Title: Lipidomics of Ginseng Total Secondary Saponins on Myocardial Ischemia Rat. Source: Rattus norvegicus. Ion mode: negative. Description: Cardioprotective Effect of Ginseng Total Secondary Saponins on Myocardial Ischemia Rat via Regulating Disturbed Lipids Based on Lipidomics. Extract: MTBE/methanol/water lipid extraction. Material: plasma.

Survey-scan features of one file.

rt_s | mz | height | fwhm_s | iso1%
729 | 851.682 | 2.9e3 | 5 | -
729 | 851.377 | 2.8e3 | 5 | -
729 | 850.268 | 2.6e3 | 6 | 134
729 | 850.310 | 2.6e3 | 6 | 109
729 | 850.302 | 2.4e3 | 8 | 118
729 | 850.878 | 2.4e3 | 5 | 78
729 | 850.948 | 2.2e3 | 7 | 91
729 | 850.914 | 2.2e3 | 9 | 122
729 | 850.242 | 2.0e3 | 7 | -
729 | 851.236 | 2.0e3 | 6 | 112
729 | 747.910 | 1.9e3 | 5 | -
729 | 850.146 | 1.9e3 | 6 | -
729 | 850.225 | 1.9e3 | 12 | -
729 | 725.511 | 1.6e3 | 12 | -
729 | 851.131 | 1.4e3 | 5 | -
729 | 849.875 | 1.1e3 | 4 | 132
730 | 850.843 | 3.7e3 | 4 | 66
730 | 850.764 | 3.3e3 | 5 | 69
730 | 747.320 | 3.0e3 | 6 | 172
730 | 748.634 | 2.9e3 | 7 | -
730 | 850.275 | 2.8e3 | 6 | 117
730 | 747.307 | 2.3e3 | 5 | 79
730 | 747.779 | 2.3e3 | 5 | -
730 | 747.260 | 2.2e3 | 5 | 123
730 | 850.888 | 2.2e3 | 7 | 84
730 | 747.327 | 2.1e3 | 5 | 102
730 | 851.122 | 2.1e3 | 5 | 225
730 | 851.201 | 2.0e3 | 4 | -
730 | 747.841 | 2.0e3 | 5 | -
730 | 850.250 | 1.9e3 | 6 | -
730 | 747.880 | 1.8e3 | 4 | -
730 | 851.157 | 1.8e3 | 6 | 223
730 | 747.294 | 1.7e3 | 6 | 140
730 | 747.975 | 1.6e3 | 4 | -
730 | 747.133 | 1.4e3 | 6 | -
730 | 747.927 | 1.4e3 | 4 | 122
730 | 850.207 | 1.3e3 | 4 | -
730 | 851.868 | 1.3e3 | 7 | -
731 | 748.544 | 4.8e3 | 5 | -
731 | 849.614 | 2.8e3 | 6 | -
731 | 747.807 | 2.5e3 | 6 | -
731 | 747.215 | 1.3e3 | 5 | -
731 | 747.235 | 1.2e3 | 6 | -
732 | 838.561 | 2.9e3 | 11 | -
732 | 748.734 | 1.6e3 | 4 | -
732 | 851.106 | 1.5e3 | 9 | -
732 | 747.913 | 1.4e3 | 4 | -
733 | 438.288 | 3.7e3 | 3 | -
733 | 944.565 | 2.8e3 | 4 | -
733 | 791.490 | 1.9e3 | 12 | -
734 | 852.629 | 1.7e3 | 7 | -
735 | 842.546 | 2.9e3 | 14 | -
736 | 910.521 | 4.8e3 | 4 | -
736 | 827.633 | 4.2e3 | 4 | -
736 | 826.795 | 3.0e3 | 4 | -
737 | 826.804 | 3.5e3 | 4 | -
737 | 826.852 | 3.1e3 | 6 | -
737 | 826.199 | 3.1e3 | 4 | -
737 | 826.770 | 3.0e3 | 9 | -
737 | 826.210 | 2.8e3 | 6 | -
737 | 826.811 | 2.6e3 | 6 | -
738 | 885.237 | 4.4e3 | 5 | 128
738 | 885.948 | 3.9e3 | 8 | 113
738 | 885.202 | 3.5e3 | 4 | -
739 | 885.862 | 5.2e3 | 5 | 75
739 | 885.787 | 4.9e3 | 5 | 91
739 | 885.845 | 4.8e3 | 5 | 79
739 | 885.904 | 4.6e3 | 4 | 116
739 | 885.832 | 4.5e3 | 5 | 83
739 | 885.891 | 4.5e3 | 5 | -
739 | 886.689 | 4.3e3 | 4 | -
739 | 885.296 | 4.2e3 | 6 | 135
739 | 885.220 | 4.0e3 | 5 | 169
739 | 886.308 | 3.8e3 | 5 | 198
739 | 885.133 | 3.5e3 | 4 | 77
739 | 886.105 | 3.5e3 | 4 | 210
739 | 886.679 | 3.4e3 | 5 | -
739 | 885.935 | 3.3e3 | 5 | -
740 | 852.530 | 6.1e3 | 13 | 36
740 | 885.247 | 4.7e3 | 5 | 155
740 | 885.260 | 4.6e3 | 4 | 140
740 | 886.201 | 3.5e3 | 4 | -
740 | 885.274 | 3.3e3 | 6 | 149
740 | 885.148 | 2.6e3 | 7 | -
740 | 802.207 | 1.9e3 | 6 | -
741 | 803.638 | 5.4e3 | 5 | -
741 | 802.295 | 4.6e3 | 3 | 229
741 | 861.504 | 3.0e3 | 8 | -
741 | 792.557 | 3.0e3 | 9 | -
741 | 802.271 | 2.8e3 | 6 | -
741 | 803.724 | 2.8e3 | 7 | -
741 | 828.198 | 1.9e3 | 9 | -
741 | 803.807 | 1.9e3 | 4 | -
742 | 954.543 | 4.6e3 | 10 | -
742 | 803.708 | 2.9e3 | 5 | -
742 | 802.288 | 2.6e3 | 6 | -
743 | 430.775 | 3.9e3 | 5 | -
745 | 842.547 | 6.0e3 | 7 | -
745 | 627.409 | 3.1e3 | 6 | -
745 | 829.681 | 1.4e3 | 7 | -
747 | 741.498 | 5.9e3 | 7 | -
747 | 873.550 | 4.6e3 | 5 | -
748 | 955.555 | 5.7e3 | 5 | -
749 | 878.381 | 4.1e3 | 4 | 96
749 | 878.827 | 3.5e3 | 5 | 69
749 | 878.846 | 2.8e3 | 5 | 80
749 | 878.859 | 2.5e3 | 5 | 64
749 | 887.538 | 2.2e3 | 8 | -
749 | 878.968 | 2.2e3 | 4 | 107
749 | 888.522 | 1.9e3 | 11 | -
749 | 878.940 | 1.9e3 | 5 | 139
750 | 865.616 | 4.8e3 | 6 | -
750 | 740.524 | 4.8e3 | 10 | 54
750 | 762.566 | 4.1e3 | 7 | -
750 | 879.634 | 4.0e3 | 6 | -
750 | 878.799 | 3.2e3 | 5 | -
750 | 879.498 | 3.1e3 | 5 | -
750 | 878.817 | 2.9e3 | 5 | 81
750 | 878.988 | 2.7e3 | 7 | 87
750 | 878.902 | 2.6e3 | 4 | 85
750 | 878.878 | 2.1e3 | 6 | -
750 | 879.435 | 2.0e3 | 6 | 104
750 | 878.958 | 1.7e3 | 4 | 137
750 | 879.136 | 1.6e3 | 4 | 146
751 | 936.552 | 3.6e3 | 4 | -
751 | 918.606 | 2.7e3 | 5 | -
752 | 884.563 | 4.4e3 | 7 | -
752 | 677.498 | 2.7e3 | 14 | -
752 | 880.432 | 1.3e3 | 7 | -
753 | 949.672 | 3.1e3 | 5 | -
754 | 718.540 | 6.2e3 | 4 | -
756 | 893.603 | 3.9e3 | 8 | -
757 | 854.877 | 5.9e3 | 5 | 80
757 | 854.914 | 5.8e3 | 4 | 138
757 | 854.297 | 5.5e3 | 7 | 134
757 | 854.315 | 5.5e3 | 4 | 118
757 | 854.906 | 5.4e3 | 6 | 85
757 | 855.432 | 5.3e3 | 4 | 90
757 | 854.895 | 5.1e3 | 4 | 89
757 | 855.019 | 5.1e3 | 4 | 101
757 | 855.036 | 5.0e3 | 4 | 111
757 | 854.923 | 4.9e3 | 7 | 87
757 | 854.340 | 4.9e3 | 7 | 142
757 | 854.965 | 4.9e3 | 4 | 90
757 | 855.763 | 4.9e3 | 6 | -
757 | 854.260 | 4.8e3 | 4 | 85
757 | 855.098 | 4.3e3 | 4 | 182
757 | 855.151 | 4.1e3 | 6 | 244
757 | 855.009 | 3.7e3 | 5 | 118
757 | 855.282 | 3.7e3 | 6 | 242
757 | 854.197 | 3.7e3 | 4 | -
757 | 854.137 | 3.6e3 | 4 | 80
757 | 854.120 | 3.5e3 | 6 | 82
757 | 854.181 | 3.5e3 | 4 | -
758 | 854.975 | 5.7e3 | 5 | 83
758 | 854.885 | 5.5e3 | 5 | 78
758 | 854.948 | 5.3e3 | 5 | 96
758 | 854.331 | 4.9e3 | 5 | 119
758 | 854.992 | 4.9e3 | 7 | 103
758 | 855.000 | 4.8e3 | 4 | 104
758 | 854.244 | 4.6e3 | 6 | -
758 | 854.207 | 4.4e3 | 4 | -
758 | 854.306 | 4.3e3 | 5 | -
758 | 854.225 | 4.0e3 | 6 | -
758 | 855.169 | 4.0e3 | 4 | -
758 | 855.187 | 3.9e3 | 7 | -
758 | 856.566 | 3.9e3 | 5 | -
758 | 855.026 | 3.7e3 | 4 | 140
758 | 854.102 | 3.5e3 | 4 | 242
758 | 857.201 | 2.2e3 | 6 | -
759 | 864.568 | 5.6e3 | 8 | -
761 | 830.337 | 4.7e3 | 4 | 92
761 | 830.830 | 4.1e3 | 5 | 45
761 | 830.233 | 4.1e3 | 6 | 155
761 | 830.261 | 3.9e3 | 5 | 136
761 | 830.304 | 3.8e3 | 5 | 123
761 | 830.288 | 3.4e3 | 5 | 116
761 | 830.163 | 3.3e3 | 6 | -
761 | 830.244 | 3.3e3 | 5 | -
761 | 830.197 | 3.3e3 | 4 | -
761 | 830.930 | 2.4e3 | 8 | 105
761 | 829.971 | 2.3e3 | 7 | 203
761 | 831.384 | 2.3e3 | 6 | 144
761 | 830.089 | 2.1e3 | 4 | -
762 | 830.363 | 6.1e3 | 6 | 161
762 | 830.329 | 4.5e3 | 6 | 96
762 | 831.683 | 4.5e3 | 5 | -
762 | 831.517 | 4.2e3 | 7 | -
762 | 830.251 | 4.2e3 | 4 | 147
762 | 830.913 | 4.2e3 | 4 | 71
762 | 830.888 | 3.8e3 | 4 | 90
762 | 830.221 | 3.6e3 | 4 | -
762 | 830.870 | 3.6e3 | 5 | 65
762 | 830.268 | 3.4e3 | 5 | 160
762 | 831.735 | 3.4e3 | 5 | -
762 | 830.205 | 3.2e3 | 5 | -
762 | 830.904 | 3.0e3 | 6 | 98
762 | 830.139 | 3.0e3 | 5 | -
762 | 830.953 | 2.8e3 | 6 | -
762 | 830.188 | 2.7e3 | 8 | -
